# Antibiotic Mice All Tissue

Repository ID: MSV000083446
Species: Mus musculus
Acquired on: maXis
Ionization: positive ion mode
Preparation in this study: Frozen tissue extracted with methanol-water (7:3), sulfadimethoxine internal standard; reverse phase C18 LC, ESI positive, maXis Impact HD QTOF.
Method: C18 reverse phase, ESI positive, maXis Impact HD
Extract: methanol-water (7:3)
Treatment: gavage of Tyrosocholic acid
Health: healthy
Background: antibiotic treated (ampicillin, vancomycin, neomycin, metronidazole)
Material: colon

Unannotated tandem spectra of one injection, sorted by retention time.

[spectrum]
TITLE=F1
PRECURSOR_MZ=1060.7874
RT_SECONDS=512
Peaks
mz 757.5624 | relInt 79
mz 756.5509 | relInt 188
mz 755.5488 | relInt 500
mz 755.4611 | relInt 47
mz 754.5378 | relInt 999
mz 754.4343 | relInt 104
mz 753.5366 | relInt 300
mz 752.5259 | relInt 642
mz 729.5189 | relInt 77
mz 728.5187 | relInt 125
mz 727.5022 | relInt 72
mz 726.5403 | relInt 52
mz 696.4593 | relInt 61
mz 695.4675 | relInt 156
mz 694.4553 | relInt 104
mz 693.4991 | relInt 81
mz 693.4424 | relInt 67
mz 657.2278 | relInt 50

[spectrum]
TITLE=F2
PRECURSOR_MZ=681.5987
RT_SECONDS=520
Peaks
mz 367.2968 | relInt 33
mz 366.3074 | relInt 225
mz 365.3012 | relInt 999
mz 365.2288 | relInt 60
mz 364.2918 | relInt 48
mz 363.2887 | relInt 180
mz 353.2659 | relInt 59
mz 350.2133 | relInt 35
mz 340.2915 | relInt 88
mz 339.2874 | relInt 393
mz 339.1913 | relInt 44
mz 185.0777 | relInt 126
mz 184.0727 | relInt 712
mz 139.1535 | relInt 37

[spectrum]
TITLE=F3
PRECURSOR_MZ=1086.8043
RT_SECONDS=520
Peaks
mz 757.5735 | relInt 41
mz 756.5471 | relInt 51
mz 755.5406 | relInt 429
mz 755.4505 | relInt 69
mz 754.5380 | relInt 999
mz 754.4520 | relInt 39
mz 753.5222 | relInt 266
mz 753.4553 | relInt 31
mz 752.5146 | relInt 345
mz 752.4362 | relInt 56
mz 752.3416 | relInt 31
mz 750.5843 | relInt 34
mz 696.4622 | relInt 41
mz 695.4453 | relInt 43
mz 693.4414 | relInt 99
mz 576.5040 | relInt 31
mz 146.9828 | relInt 56

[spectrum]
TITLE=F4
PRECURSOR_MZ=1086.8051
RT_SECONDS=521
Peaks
mz 756.5340 | relInt 182
mz 755.5408 | relInt 546
mz 755.4385 | relInt 31
mz 754.5360 | relInt 999
mz 754.4210 | relInt 68
mz 753.5222 | relInt 244
mz 752.5180 | relInt 694
mz 752.4218 | relInt 63
mz 751.5680 | relInt 52
mz 696.4670 | relInt 38
mz 695.4698 | relInt 73
mz 693.4437 | relInt 65
mz 184.0728 | relInt 42
mz 146.9834 | relInt 42

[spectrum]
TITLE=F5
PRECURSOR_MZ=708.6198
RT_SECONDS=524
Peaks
mz 366.3047 | relInt 92
mz 365.3028 | relInt 414
mz 186.0777 | relInt 39
mz 185.0764 | relInt 101
mz 184.0735 | relInt 999

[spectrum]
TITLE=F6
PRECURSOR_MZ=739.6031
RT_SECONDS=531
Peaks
mz 679.4620 | relInt 30
mz 602.5101 | relInt 36
mz 601.4902 | relInt 53
mz 599.5064 | relInt 34
mz 597.4747 | relInt 33
mz 383.3054 | relInt 40
mz 382.3015 | relInt 220
mz 382.2424 | relInt 35
mz 381.2978 | relInt 992
mz 313.2779 | relInt 50
mz 293.2027 | relInt 32
mz 265.2496 | relInt 34
mz 185.0753 | relInt 129
mz 184.0731 | relInt 999
mz 151.1505 | relInt 49
mz 146.9818 | relInt 46
mz 132.1044 | relInt 33

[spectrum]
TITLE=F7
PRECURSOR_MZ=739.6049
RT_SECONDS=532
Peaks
mz 601.5277 | relInt 88
mz 382.3018 | relInt 211
mz 381.2962 | relInt 999
mz 381.2370 | relInt 38
mz 186.0713 | relInt 48
mz 185.0758 | relInt 46
mz 184.0718 | relInt 573

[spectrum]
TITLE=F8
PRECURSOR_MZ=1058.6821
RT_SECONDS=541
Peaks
mz 806.5728 | relInt 93
mz 574.5356 | relInt 197
mz 573.5298 | relInt 245
mz 573.4831 | relInt 104
mz 572.5238 | relInt 999
mz 555.5217 | relInt 73
mz 554.5135 | relInt 157
mz 554.2384 | relInt 55
mz 552.5103 | relInt 54
mz 282.2735 | relInt 104
mz 184.0731 | relInt 63
mz 117.0900 | relInt 80

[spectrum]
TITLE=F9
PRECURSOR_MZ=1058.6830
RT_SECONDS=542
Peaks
mz 756.5591 | relInt 37
mz 727.5009 | relInt 36
mz 574.5268 | relInt 82
mz 573.5255 | relInt 449
mz 572.5252 | relInt 999
mz 572.4048 | relInt 59
mz 556.5233 | relInt 38
mz 555.5071 | relInt 58
mz 554.5121 | relInt 203
mz 300.2907 | relInt 35
mz 282.2785 | relInt 38
mz 272.2613 | relInt 42
mz 164.0623 | relInt 37

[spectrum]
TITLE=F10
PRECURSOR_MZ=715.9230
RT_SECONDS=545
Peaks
mz 663.5098 | relInt 41
mz 576.5077 | relInt 150
mz 575.5089 | relInt 272
mz 313.1772 | relInt 34
mz 239.2331 | relInt 37
mz 204.0880 | relInt 215
mz 185.0754 | relInt 46
mz 184.0751 | relInt 999
mz 164.0076 | relInt 31

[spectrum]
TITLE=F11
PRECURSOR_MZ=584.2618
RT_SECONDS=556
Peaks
mz 569.2433 | relInt 50
mz 524.2050 | relInt 46
mz 511.2371 | relInt 57
mz 397.3633 | relInt 72
mz 326.2230 | relInt 54
mz 300.1479 | relInt 248
mz 299.1380 | relInt 999
mz 287.1333 | relInt 88
mz 287.1068 | relInt 46
mz 286.1305 | relInt 287
mz 271.1103 | relInt 57
mz 241.1301 | relInt 48
mz 239.1072 | relInt 46
mz 238.1115 | relInt 52
mz 227.1167 | relInt 75
mz 210.0893 | relInt 47
mz 196.0788 | relInt 46

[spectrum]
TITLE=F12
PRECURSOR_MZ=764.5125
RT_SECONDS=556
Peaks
mz 749.0691 | relInt 36
mz 719.4534 | relInt 38
mz 626.5205 | relInt 66
mz 625.5142 | relInt 233
mz 624.5100 | relInt 39
mz 621.4855 | relInt 49
mz 270.2690 | relInt 34
mz 225.2296 | relInt 40
mz 203.1830 | relInt 36
mz 203.1631 | relInt 35
mz 186.0770 | relInt 53
mz 185.0773 | relInt 157
mz 184.0735 | relInt 999
mz 164.0070 | relInt 64
mz 135.1183 | relInt 45
mz 120.9695 | relInt 41
mz 109.0990 | relInt 41
mz 97.1009 | relInt 52

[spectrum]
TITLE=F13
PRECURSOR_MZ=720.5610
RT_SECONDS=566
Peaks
mz 583.5242 | relInt 75
mz 558.4926 | relInt 74
mz 541.5052 | relInt 70
mz 540.4915 | relInt 142
mz 522.4969 | relInt 65
mz 361.2733 | relInt 157
mz 286.2676 | relInt 82
mz 282.2732 | relInt 129
mz 279.2751 | relInt 67
mz 266.9010 | relInt 62
mz 266.2787 | relInt 87
mz 203.1842 | relInt 145
mz 185.0724 | relInt 119
mz 184.0719 | relInt 999
mz 137.0973 | relInt 57
mz 133.0976 | relInt 80
mz 119.0889 | relInt 105
mz 117.0696 | relInt 61

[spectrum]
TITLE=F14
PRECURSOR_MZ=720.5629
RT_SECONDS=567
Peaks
mz 663.4506 | relInt 58
mz 583.5104 | relInt 103
mz 558.5074 | relInt 57
mz 541.5041 | relInt 104
mz 540.4945 | relInt 265
mz 364.2557 | relInt 69
mz 361.2753 | relInt 83
mz 330.2334 | relInt 64
mz 300.2835 | relInt 63
mz 282.2851 | relInt 85
mz 239.2395 | relInt 68
mz 203.1777 | relInt 175
mz 201.1640 | relInt 75
mz 185.0770 | relInt 150
mz 184.0726 | relInt 999
mz 145.1075 | relInt 95
mz 135.1119 | relInt 65
mz 95.0840 | relInt 110

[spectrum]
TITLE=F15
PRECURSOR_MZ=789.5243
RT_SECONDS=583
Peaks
mz 651.5334 | relInt 67
mz 647.5088 | relInt 56
mz 600.5052 | relInt 40
mz 547.4650 | relInt 45
mz 464.3303 | relInt 39
mz 332.1713 | relInt 41
mz 296.2997 | relInt 41
mz 185.0804 | relInt 127
mz 184.0723 | relInt 999
mz 164.0070 | relInt 109
mz 145.9973 | relInt 39
mz 120.9639 | relInt 43

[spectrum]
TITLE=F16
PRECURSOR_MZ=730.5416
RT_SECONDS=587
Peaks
mz 572.5320 | relInt 92
mz 554.5170 | relInt 228
mz 536.4946 | relInt 45
mz 314.2685 | relInt 33
mz 300.2877 | relInt 47
mz 282.2782 | relInt 162
mz 272.2557 | relInt 60
mz 264.2659 | relInt 47
mz 185.0741 | relInt 52
mz 184.0735 | relInt 999

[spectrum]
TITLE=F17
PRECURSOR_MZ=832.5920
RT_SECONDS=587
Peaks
mz 668.6506 | relInt 52
mz 651.5534 | relInt 147
mz 647.4901 | relInt 76
mz 576.4997 | relInt 58
mz 284.0049 | relInt 54
mz 207.9963 | relInt 103
mz 185.0828 | relInt 56
mz 184.0735 | relInt 999
mz 184.0358 | relInt 54
mz 146.9866 | relInt 71
mz 123.1079 | relInt 71
mz 86.0991 | relInt 61

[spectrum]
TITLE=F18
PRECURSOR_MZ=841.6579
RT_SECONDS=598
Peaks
mz 841.6528 | relInt 257
mz 683.6367 | relInt 113
mz 682.6354 | relInt 765
mz 665.6261 | relInt 419
mz 664.6248 | relInt 999
mz 647.6060 | relInt 81
mz 646.6135 | relInt 145
mz 628.5948 | relInt 138
mz 601.5152 | relInt 69
mz 505.2201 | relInt 87
mz 424.3897 | relInt 115
mz 339.2823 | relInt 81
mz 318.2939 | relInt 71
mz 300.2929 | relInt 184
mz 283.2798 | relInt 80
mz 282.2797 | relInt 559
mz 264.2658 | relInt 317
mz 175.1289 | relInt 71

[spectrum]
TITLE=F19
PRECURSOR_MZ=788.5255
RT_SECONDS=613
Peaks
mz 785.5683 | relInt 50
mz 745.4771 | relInt 84
mz 731.4619 | relInt 44
mz 651.5165 | relInt 73
mz 649.5267 | relInt 81
mz 647.4985 | relInt 49
mz 625.4825 | relInt 50
mz 610.5912 | relInt 50
mz 265.2601 | relInt 50
mz 203.1814 | relInt 44
mz 186.0775 | relInt 143
mz 185.0800 | relInt 206
mz 184.0718 | relInt 999
mz 167.9783 | relInt 46
mz 164.0137 | relInt 72
mz 149.1334 | relInt 43
mz 133.0985 | relInt 46
mz 120.9681 | relInt 72

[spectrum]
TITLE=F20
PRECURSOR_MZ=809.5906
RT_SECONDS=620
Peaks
mz 806.5624 | relInt 72
mz 805.5563 | relInt 46
mz 739.5623 | relInt 67
mz 738.5279 | relInt 55
mz 623.4904 | relInt 42
mz 622.4812 | relInt 66
mz 354.2980 | relInt 61
mz 337.2795 | relInt 50
mz 283.9939 | relInt 63
mz 233.1721 | relInt 42
mz 207.9934 | relInt 71
mz 185.0784 | relInt 122
mz 184.0727 | relInt 999
mz 146.9799 | relInt 110

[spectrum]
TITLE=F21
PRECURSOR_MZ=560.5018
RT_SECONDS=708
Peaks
mz 560.5007 | relInt 999
mz 542.4846 | relInt 36

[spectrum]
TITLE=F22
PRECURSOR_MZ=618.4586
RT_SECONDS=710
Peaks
mz 615.5663 | relInt 62
mz 561.5062 | relInt 621
mz 560.4967 | relInt 999
mz 560.4531 | relInt 190
mz 558.0172 | relInt 53
mz 553.1367 | relInt 70
mz 415.1236 | relInt 57
mz 150.9164 | relInt 55
mz 134.9878 | relInt 53
mz 116.9644 | relInt 73
mz 80.9447 | relInt 213

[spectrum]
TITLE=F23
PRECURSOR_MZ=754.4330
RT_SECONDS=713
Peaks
mz 614.4749 | relInt 53
mz 561.5003 | relInt 54
mz 560.5153 | relInt 178
mz 226.9496 | relInt 60
mz 218.9178 | relInt 250
mz 216.9249 | relInt 999
mz 184.0792 | relInt 61
mz 148.9212 | relInt 59
mz 132.9401 | relInt 59

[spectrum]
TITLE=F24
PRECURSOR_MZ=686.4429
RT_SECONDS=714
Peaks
mz 561.5045 | relInt 374
mz 560.5007 | relInt 999
mz 560.4132 | relInt 54
mz 512.9348 | relInt 66
mz 184.0789 | relInt 53
mz 147.0049 | relInt 83

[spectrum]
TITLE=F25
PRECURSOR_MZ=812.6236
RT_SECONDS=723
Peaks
mz 812.6240 | relInt 999
mz 561.5013 | relInt 79
mz 560.4985 | relInt 103

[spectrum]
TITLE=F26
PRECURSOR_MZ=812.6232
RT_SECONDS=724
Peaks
mz 812.6226 | relInt 999
mz 810.6706 | relInt 29
mz 810.6075 | relInt 26
mz 756.5518 | relInt 29
mz 636.5983 | relInt 29
mz 577.5036 | relInt 27
mz 561.5114 | relInt 37
mz 560.4924 | relInt 38
mz 315.1553 | relInt 24
mz 216.9318 | relInt 27
mz 208.8684 | relInt 29
mz 184.0760 | relInt 97
mz 139.0742 | relInt 24
mz 134.9752 | relInt 30

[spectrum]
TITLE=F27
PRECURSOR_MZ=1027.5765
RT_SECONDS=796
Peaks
mz 530.3254 | relInt 66
mz 530.2819 | relInt 46
mz 528.3087 | relInt 183
mz 527.2861 | relInt 108
mz 526.2949 | relInt 449
mz 504.2997 | relInt 107
mz 503.2811 | relInt 66
mz 502.2988 | relInt 312
mz 389.2993 | relInt 126
mz 388.2861 | relInt 105
mz 387.2894 | relInt 488
mz 386.2767 | relInt 184
mz 385.2725 | relInt 770
mz 364.2873 | relInt 51
mz 363.2851 | relInt 215
mz 362.2762 | relInt 255
mz 361.2737 | relInt 999
mz 216.0584 | relInt 73

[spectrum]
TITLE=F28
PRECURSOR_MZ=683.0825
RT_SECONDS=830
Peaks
mz 623.0302 | relInt 139
mz 622.0289 | relInt 999
mz 621.9695 | relInt 111
mz 339.8731 | relInt 48
mz 256.1348 | relInt 50
mz 201.1283 | relInt 49
mz 185.9501 | relInt 54
mz 173.0935 | relInt 52
mz 141.1028 | relInt 68
mz 129.0978 | relInt 60

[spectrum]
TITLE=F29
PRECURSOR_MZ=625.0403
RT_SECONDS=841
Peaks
mz 623.0361 | relInt 270
mz 622.0313 | relInt 999
mz 558.0195 | relInt 44
mz 541.0114 | relInt 31
mz 540.0085 | relInt 146
mz 477.9904 | relInt 62
mz 455.9908 | relInt 32
mz 393.9678 | relInt 38
